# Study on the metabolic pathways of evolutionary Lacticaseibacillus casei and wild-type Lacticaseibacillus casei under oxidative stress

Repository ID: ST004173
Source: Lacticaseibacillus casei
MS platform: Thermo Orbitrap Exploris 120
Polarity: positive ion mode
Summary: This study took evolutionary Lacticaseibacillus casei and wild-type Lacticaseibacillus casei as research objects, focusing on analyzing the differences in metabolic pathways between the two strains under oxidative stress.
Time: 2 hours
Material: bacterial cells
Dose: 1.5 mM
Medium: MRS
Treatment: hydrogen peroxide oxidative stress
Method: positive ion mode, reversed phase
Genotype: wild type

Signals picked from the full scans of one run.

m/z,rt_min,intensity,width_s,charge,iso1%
78.658,3.84,3.6e6,3,-,-
726.367,3.84,3.6e6,2,2,60
592.392,3.84,3.5e6,2,-,-
615.855,3.84,2.6e6,3,2,49
78.714,3.84,2.5e6,2,-,-
80.214,3.84,2.4e6,1,-,-
718.913,3.84,1.3e7,3,2,84
451.933,3.84,8.6e6,3,-,-
531.827,3.84,7.0e6,2,-,-
472.618,3.84,4.6e6,3,3,46
704.354,3.84,3.9e6,3,2,53
503.331,3.84,3.8e6,1,-,-
457.608,3.84,3.6e6,2,-,-
437.257,3.84,3.3e6,3,-,-
477.959,3.84,3.0e6,3,3,79
678.066,3.84,3.0e6,3,-,-
452.602,3.84,2.9e6,2,-,-
79.660,3.84,2.5e6,3,-,-
725.865,3.84,2.4e6,3,-,-
526.271,3.84,2.3e6,2,-,-
77.824,3.84,2.2e6,2,-,-
515.806,3.84,2.2e6,3,-,-
607.338,3.85,4.0e6,3,-,-
692.742,3.85,3.2e6,2,3,105
637.869,3.85,2.8e6,4,2,89
960.594,3.85,2.6e6,2,-,-
483.635,3.85,2.6e6,3,-,-
727.871,3.85,2.3e6,2,2,83
433.254,3.85,1.2e7,2,2,47
399.757,3.85,1.1e7,2,2,33
486.959,3.85,1.1e7,3,-,-
408.270,3.85,8.2e6,2,2,32
441.767,3.85,7.5e6,3,2,46
798.506,3.85,7.4e6,2,1,38
492.635,3.85,7.1e6,2,3,67
80.158,3.85,6.5e6,3,-,-
732.411,3.85,5.5e6,2,2,68
80.214,3.85,4.3e6,2,-,-
631.819,3.85,4.0e6,2,2,75
882.528,3.85,3.6e6,2,-,-
487.628,3.85,3.4e6,3,-,-
238.107,3.85,3.3e6,2,-,-
82.050,3.85,3.3e6,3,-,-
81.104,3.85,3.0e6,3,-,-
748.381,3.85,2.8e6,3,-,-
422.286,3.85,2.8e6,2,-,-
753.960,3.85,2.4e6,2,-,-
82.106,3.85,2.4e6,2,-,-
81.160,3.85,2.2e6,2,-,-
80.270,3.85,2.0e6,2,-,-
391.243,3.86,1.3e7,2,2,44
740.927,3.86,1.1e7,3,2,72
498.310,3.86,3.8e6,3,3,68
662.049,3.86,2.3e6,2,-,-
749.382,3.86,2.3e6,2,2,93
436.250,3.86,2.0e6,3,-,-
513.654,3.86,2.0e6,3,-,-
647.374,3.86,1.9e6,3,3,93
494.302,3.86,1.3e7,3,2,42
536.311,3.86,1.2e7,2,2,56
502.814,3.86,1.1e7,2,2,51
553.339,3.86,8.7e6,3,2,71
82.604,3.86,4.2e6,2,-,-
771.395,3.86,2.3e6,1,-,-
676.724,3.86,2.3e6,3,3,109
651.368,3.86,2.2e6,2,2,71
636.419,3.86,2.0e6,2,-,-
99.512,3.86,2.0e6,7,-,-
511.328,3.87,1.0e7,3,2,55
507.310,3.87,7.4e6,3,3,85
544.825,3.87,6.7e6,2,-,-
722.093,3.87,4.3e6,2,1,33
754.426,3.87,3.5e6,2,2,83
659.882,3.87,3.4e6,4,2,103
82.660,3.87,3.3e6,2,-,-
722.762,3.87,3.0e6,2,-,-
770.393,3.87,2.7e6,2,-,-
84.496,3.87,2.6e6,3,-,-
607.838,3.87,2.5e6,3,-,-
71.153,3.87,2.4e6,2,-,-
540.375,3.87,2.3e6,2,-,-
84.552,3.87,2.0e6,2,-,-
83.550,3.87,2.0e6,2,-,-
413.257,3.87,9.6e6,2,2,37
762.940,3.87,8.6e6,3,2,84
463.780,3.87,5.5e6,2,2,52
513.320,3.87,4.6e6,3,-,-
842.531,3.87,4.1e6,2,-,-
85.050,3.87,2.7e6,2,-,-
776.438,3.87,2.7e6,2,2,78
514.638,3.87,2.3e6,1,-,-
86.942,3.87,2.2e6,2,-,-
85.106,3.87,2.1e6,2,-,-
926.554,3.87,2.0e6,1,-,-
455.267,3.88,9.4e6,2,2,38
784.952,3.88,8.5e6,3,2,79
421.770,3.88,6.9e6,2,2,38
558.325,3.88,6.0e6,2,2,67
430.283,3.88,5.9e6,2,2,46
566.838,3.88,5.1e6,3,1,35
